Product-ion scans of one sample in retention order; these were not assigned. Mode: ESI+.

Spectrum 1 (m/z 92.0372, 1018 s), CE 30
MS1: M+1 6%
peak 92.0371 I=156, peak 89.0027 I=200, peak 65.0262 I=84, peak 52.0185 I=999

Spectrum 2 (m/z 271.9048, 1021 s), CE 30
peak 178.9769 I=51, peak 107.9668 I=999, peak 78.0382 I=46

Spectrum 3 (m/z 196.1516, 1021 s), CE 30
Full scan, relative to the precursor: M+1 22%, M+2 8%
peak 196.1516 I=190, peak 173.1358 I=993, peak 172.9770 I=273, peak 154.9670 I=108, peak 149.9624 I=102, peak 147.9405 I=82, peak 131.9508 I=205, peak 126.9716 I=151, peak 114.9634 I=92, peak 113.9403 I=135, peak 107.0517 I=137, peak 105.0731 I=121, peak 92.9674 I=95, peak 91.0577 I=999, peak 89.0120 I=107, peak 81.0703 I=275, peak 73.0467 I=286, peak 61.0104 I=138, peak 51.9403 I=90

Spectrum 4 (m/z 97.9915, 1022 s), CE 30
peak 90.9480 I=300, peak 87.0042 I=356, peak 81.0703 I=999, peak 77.9989 I=660, peak 56.9651 I=870, peak 56.9424 I=658

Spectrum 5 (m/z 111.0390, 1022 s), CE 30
peak 97.0099 I=128, peak 88.0046 I=999, peak 78.9992 I=197, peak 70.0650 I=26, peak 69.0696 I=32, peak 62.0305 I=24, peak 55.0545 I=29

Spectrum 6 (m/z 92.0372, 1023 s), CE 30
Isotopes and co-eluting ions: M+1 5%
peak 92.0372 I=161, peak 89.0022 I=350, peak 79.9969 I=62, peak 74.0857 I=59, peak 65.0260 I=80, peak 52.0185 I=999

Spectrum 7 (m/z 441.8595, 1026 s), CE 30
peak 383.0261 I=32, peak 300.2615 I=179, peak 284.2998 I=32, peak 107.9668 I=999, peak 62.0602 I=51

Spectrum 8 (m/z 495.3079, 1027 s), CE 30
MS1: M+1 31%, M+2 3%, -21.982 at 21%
peak 495.3080 I=999, peak 211.1038 I=12, peak 204.0345 I=8, peak 184.0727 I=20, peak 107.9661 I=10, peak 104.1065 I=10, peak 55.0318 I=32, peak 53.0035 I=8

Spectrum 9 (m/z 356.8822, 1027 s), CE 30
peak 304.4781 I=32, peak 303.4775 I=37, peak 237.6651 I=30, peak 208.9405 I=85, peak 117.8300 I=30, peak 107.9668 I=999, peak 98.6950 I=28, peak 82.3312 I=28, peak 68.2847 I=34, peak 60.2156 I=29, peak 59.2794 I=26, peak 51.7658 I=30

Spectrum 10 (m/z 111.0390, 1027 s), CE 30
peak 103.1423 I=23, peak 98.9620 I=27, peak 97.0098 I=178, peak 93.9248 I=25, peak 88.0046 I=999, peak 78.9993 I=260, peak 74.9819 I=28, peak 69.0700 I=26

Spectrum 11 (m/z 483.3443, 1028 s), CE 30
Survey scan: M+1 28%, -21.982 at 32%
peak 483.3447 I=999, peak 461.5069 I=8, peak 458.8348 I=5, peak 434.2890 I=7, peak 431.2193 I=6, peak 311.1088 I=6, peak 209.9010 I=6, peak 140.1534 I=6, peak 123.8346 I=6, peak 107.9670 I=10, peak 82.0679 I=5, peak 71.0397 I=5

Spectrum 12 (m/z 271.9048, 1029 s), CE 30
peak 259.2388 I=62, peak 254.2479 I=78, peak 118.1199 I=55, peak 115.0803 I=51, peak 107.9668 I=999, peak 82.0512 I=48

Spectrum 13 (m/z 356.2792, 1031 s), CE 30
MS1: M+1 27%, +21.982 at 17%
peak 311.5310 I=55, peak 272.5769 I=66, peak 237.9356 I=60, peak 210.7153 I=56, peak 112.2881 I=51, peak 107.9668 I=999, peak 71.0135 I=46

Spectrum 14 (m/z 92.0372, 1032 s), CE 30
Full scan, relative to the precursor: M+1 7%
peak 92.0370 I=158, peak 89.0024 I=414, peak 79.9967 I=79, peak 66.0214 I=56, peak 65.0260 I=69, peak 52.0185 I=999

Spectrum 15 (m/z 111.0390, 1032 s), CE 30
peak 97.0096 I=178, peak 88.0046 I=999, peak 87.0045 I=30, peak 78.9993 I=230, peak 55.0544 I=24, peak 52.9795 I=21

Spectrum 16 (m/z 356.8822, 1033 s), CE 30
peak 281.1086 I=38, peak 210.4207 I=48, peak 107.9668 I=999, peak 66.4896 I=27, peak 59.8126 I=35, peak 51.8451 I=30

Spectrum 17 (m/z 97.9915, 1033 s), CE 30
peak 87.0046 I=176, peak 81.0704 I=999, peak 77.9990 I=145, peak 72.9372 I=192, peak 56.9650 I=674, peak 56.9424 I=305, peak 50.0762 I=134

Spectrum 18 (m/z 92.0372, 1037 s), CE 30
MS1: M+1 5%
peak 92.0373 I=103, peak 89.0024 I=348, peak 79.9969 I=70, peak 65.0261 I=117, peak 52.0186 I=999

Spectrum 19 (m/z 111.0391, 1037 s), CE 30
peak 98.9608 I=23, peak 97.0099 I=145, peak 88.0046 I=999, peak 78.9993 I=185, peak 70.0646 I=34, peak 62.9942 I=19, peak 60.0444 I=22, peak 55.0544 I=26

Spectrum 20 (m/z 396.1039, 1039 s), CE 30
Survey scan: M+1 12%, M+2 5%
peak 396.1062 I=13, peak 311.1265 I=999, peak 210.1639 I=19, peak 142.9387 I=182, peak 107.9667 I=52

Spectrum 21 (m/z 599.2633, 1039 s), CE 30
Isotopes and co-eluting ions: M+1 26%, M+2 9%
peak 599.2629 I=516, peak 510.1655 I=70, peak 311.1261 I=999, peak 286.8304 I=67, peak 142.9389 I=289, peak 141.0500 I=76, peak 64.0076 I=60, peak 61.0644 I=64, peak 60.9662 I=71

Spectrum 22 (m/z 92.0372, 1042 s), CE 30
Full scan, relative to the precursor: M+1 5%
peak 92.0373 I=163, peak 90.0014 I=61, peak 89.0023 I=316, peak 65.0263 I=85, peak 52.0186 I=999

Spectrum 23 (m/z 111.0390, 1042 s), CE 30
peak 103.1254 I=18, peak 97.0098 I=130, peak 88.0047 I=999, peak 78.9992 I=188, peak 58.0899 I=19

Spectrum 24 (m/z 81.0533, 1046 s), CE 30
peak 81.0533 I=999, peak 79.0545 I=17, peak 79.0183 I=26, peak 70.0125 I=24, peak 56.9650 I=819, peak 54.0341 I=215, peak 53.0388 I=20

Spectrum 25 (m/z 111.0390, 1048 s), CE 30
peak 98.9611 I=20, peak 97.0096 I=115, peak 93.0024 I=21, peak 88.0047 I=999, peak 78.9993 I=224, peak 67.0106 I=16, peak 63.9932 I=19, peak 51.0581 I=18

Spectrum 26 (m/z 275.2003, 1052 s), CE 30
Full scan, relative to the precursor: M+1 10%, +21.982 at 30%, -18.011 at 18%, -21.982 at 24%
peak 275.2017 I=999, peak 233.1544 I=127, peak 211.1422 I=134, peak 187.0073 I=87

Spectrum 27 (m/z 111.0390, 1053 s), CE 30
peak 98.9611 I=18, peak 97.0099 I=147, peak 88.0046 I=999, peak 78.9991 I=148, peak 69.0697 I=16

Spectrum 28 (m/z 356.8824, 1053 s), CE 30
peak 284.7896 I=35, peak 107.9668 I=999, peak 73.9688 I=30

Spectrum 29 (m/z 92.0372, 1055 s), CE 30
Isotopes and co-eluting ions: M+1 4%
peak 92.0374 I=122, peak 89.0023 I=376, peak 79.9974 I=90, peak 59.9308 I=66, peak 52.0185 I=999

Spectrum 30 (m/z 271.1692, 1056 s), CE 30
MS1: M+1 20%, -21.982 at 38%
peak 271.1693 I=999, peak 256.1452 I=16, peak 255.1385 I=7, peak 210.1565 I=8, peak 210.1373 I=14, peak 107.9668 I=39, peak 57.0700 I=8

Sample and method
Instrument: Thermo Q Exactive Orbitrap
Sample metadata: run type: pooled QC; chromatography: Reversed phase; Thermo Hypersil GOLD aQ (100 x 2.1mm,1.9um); material: Feces
Study: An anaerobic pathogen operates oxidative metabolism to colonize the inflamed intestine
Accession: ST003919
